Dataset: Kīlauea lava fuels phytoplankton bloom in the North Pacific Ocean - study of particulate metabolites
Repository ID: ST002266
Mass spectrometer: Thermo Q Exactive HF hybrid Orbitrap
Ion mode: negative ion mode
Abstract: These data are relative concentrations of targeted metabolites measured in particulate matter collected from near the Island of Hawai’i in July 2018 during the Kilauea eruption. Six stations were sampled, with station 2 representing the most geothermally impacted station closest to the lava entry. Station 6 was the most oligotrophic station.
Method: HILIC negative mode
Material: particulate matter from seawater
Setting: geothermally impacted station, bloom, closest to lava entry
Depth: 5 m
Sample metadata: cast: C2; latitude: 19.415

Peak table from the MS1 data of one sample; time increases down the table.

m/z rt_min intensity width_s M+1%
226.9069 9.69 7.0e4 17 -
137.9395 9.69 5.7e4 5 -
169.9166 9.69 5.4e4 12 -
204.8484 9.71 2.9e5 22 -
93.9595 9.71 1.3e5 54 -
207.8463 9.71 1.2e5 26 -
166.0363 9.71 1.0e5 15 -
168.8315 9.71 6.4e4 26 -
192.8737 9.71 4.8e4 8 -
176.8360 9.72 3.4e5 28 -
61.1146 9.72 2.1e5 13 -
172.8297 9.72 5.9e4 5 -
107.0352 9.74 1.2e5 5 -
231.9042 9.74 9.4e4 19 -
188.9029 9.74 7.7e4 35 -
60.9740 9.74 6.6e4 28 -
208.8427 9.75 3.0e5 26 23
173.0813 9.75 1.2e5 6 -
180.0660 9.75 1.0e5 19 -
331.9194 9.75 7.6e4 39 -
132.0556 9.75 6.0e4 7 -
108.9363 9.77 2.2e5 58 -
132.9833 9.77 1.0e5 7 -
129.0911 9.77 5.6e4 6 -
164.9358 9.77 4.5e4 8 -
175.8393 9.79 9.9e4 22 -
173.8417 9.79 7.5e4 27 -
111.0188 9.79 3.9e4 6 -
258.9212 9.80 2.8e5 50 -
268.7621 9.80 8.4e4 18 -
270.7595 9.80 7.4e4 24 -
293.1763 9.80 6.3e4 17 -
130.9158 9.80 5.1e4 7 -
276.9320 9.82 1.1e5 23 -
61.0270 9.82 9.7e4 20 -
316.7380 9.82 7.3e4 26 -
232.8003 9.82 4.2e4 8 -
230.8032 9.83 2.2e5 33 -
210.8400 9.83 1.2e5 17 -
110.9334 9.83 1.1e5 46 -
